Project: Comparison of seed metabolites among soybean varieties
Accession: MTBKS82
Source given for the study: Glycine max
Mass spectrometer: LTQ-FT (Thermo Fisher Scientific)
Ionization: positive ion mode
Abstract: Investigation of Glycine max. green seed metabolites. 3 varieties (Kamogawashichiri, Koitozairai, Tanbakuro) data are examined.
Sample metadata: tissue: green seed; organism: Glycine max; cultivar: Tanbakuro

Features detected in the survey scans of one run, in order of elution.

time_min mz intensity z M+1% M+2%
16.59 611.290 1.1e3 - - -
16.63 266.232 1.3e3 - - -
16.72 540.947 1.6e3 - - -
16.72 1118.774 1.5e3 - - -
16.76 435.129 4.0e3 - - -
16.76 357.082 1.2e3 - - -
16.76 324.207 1.1e3 - - -
16.81 378.016 1.4e3 - - -
16.85 810.898 7.6e2 - - -
16.90 1139.699 8.8e2 - - -
16.94 540.612 1.8e3 - - -
16.94 810.962 1.1e3 - - -
16.99 526.150 2.2e3 - - -
17.04 360.144 3.9e3 - - -
17.04 810.873 1.8e3 - - -
17.04 810.828 8.3e2 2 50 -
17.04 1139.559 7.9e2 - - -
17.08 551.352 1.4e3 - - -
17.13 433.134 3.7e3 - - -
17.13 408.223 3.3e3 - - -
17.18 376.019 1.5e3 - - -
17.18 1101.823 9.1e2 - - -
17.18 811.376 8.9e2 - - -
17.22 1141.659 1.4e3 - - -
17.22 378.050 9.8e2 - - -
17.27 467.119 1.9e3 - - -
17.27 1118.637 1.4e3 - - -
17.27 380.038 1.3e3 - - -
17.27 541.280 1.1e3 - - -
17.27 1102.786 1.0e3 - - -
17.27 236.185 9.5e2 - - -
17.27 811.444 7.9e2 - - -
17.32 1118.689 2.2e3 - - -
17.32 469.354 2.1e3 - - -
17.32 378.016 1.6e3 - - -
17.32 1146.756 1.5e3 1 101 -
17.36 1118.813 1.5e3 - - -
17.36 1101.639 9.7e2 - - -
17.36 304.638 9.4e2 - - -
17.36 1118.552 8.7e2 - - -
17.41 1101.534 9.6e2 1 70 -
17.45 1139.614 9.3e2 - - -
17.45 1119.642 8.2e2 - - -
17.45 391.291 7.2e2 - - -
17.50 1140.710 7.5e2 - - -
17.54 1121.732 7.7e2 - - -
17.58 407.210 4.4e3 - - -
17.58 406.196 3.5e3 - - -
17.58 406.184 2.3e3 - - -
17.58 406.219 2.2e3 - - -
17.58 376.019 1.6e3 - - -
17.58 610.259 1.1e3 - - -
17.58 1140.616 1.0e3 - - -
17.58 1123.704 8.4e2 - - -
17.58 407.217 7.6e2 - - -
17.62 360.135 3.3e3 - - -
17.62 1123.678 2.4e3 - - -
17.62 867.213 2.2e3 1 55 -
17.62 626.279 1.2e3 - - -
17.62 304.641 1.1e3 - - -
17.62 810.851 1.1e3 2 74 -
17.66 360.149 2.8e3 - - -
17.66 360.154 1.8e3 - - -
17.66 665.172 1.7e3 - - -
17.66 360.138 1.6e3 - - -
17.66 360.131 1.5e3 - - -
17.66 551.854 1.1e3 - - -
17.66 541.282 1.0e3 - - -
17.66 294.264 9.9e2 - - -
17.70 198.185 1.4e3 - - -
17.70 188.017 9.9e2 - - -
17.70 607.265 7.4e2 - - -
17.74 381.036 1.4e3 - - -
17.78 579.185 2.6e3 - - -
17.78 421.183 1.6e3 - - -
17.78 1099.992 1.4e3 - - -
17.78 289.581 1.3e3 - - -
17.78 811.442 8.6e2 - - -
17.82 289.570 5.2e3 2 45 -
17.82 289.572 2.8e3 2 46 -
17.82 289.576 2.6e3 2 49 -
17.82 290.071 2.4e3 - - -
17.82 998.323 2.1e3 - - -
17.82 235.177 1.7e3 - - -
17.82 581.169 1.4e3 - - -
17.82 289.562 1.4e3 - - -
17.82 289.579 1.0e3 - - -
17.85 227.126 3.0e3 - - -
17.85 580.187 2.0e3 - - -
17.85 290.083 1.1e3 - - -
17.85 289.559 1.1e3 - - -
17.89 420.167 1.4e3 - - -
17.89 380.027 9.8e2 - - -
17.92 1004.504 3.0e3 - - -
17.92 1104.702 1.2e3 - - -
17.96 808.353 4.3e3 - - -
17.96 227.130 3.9e3 - - -
17.96 1139.654 3.6e3 1 71 -
17.96 227.124 3.3e3 - - -
17.96 203.101 3.3e3 - - -
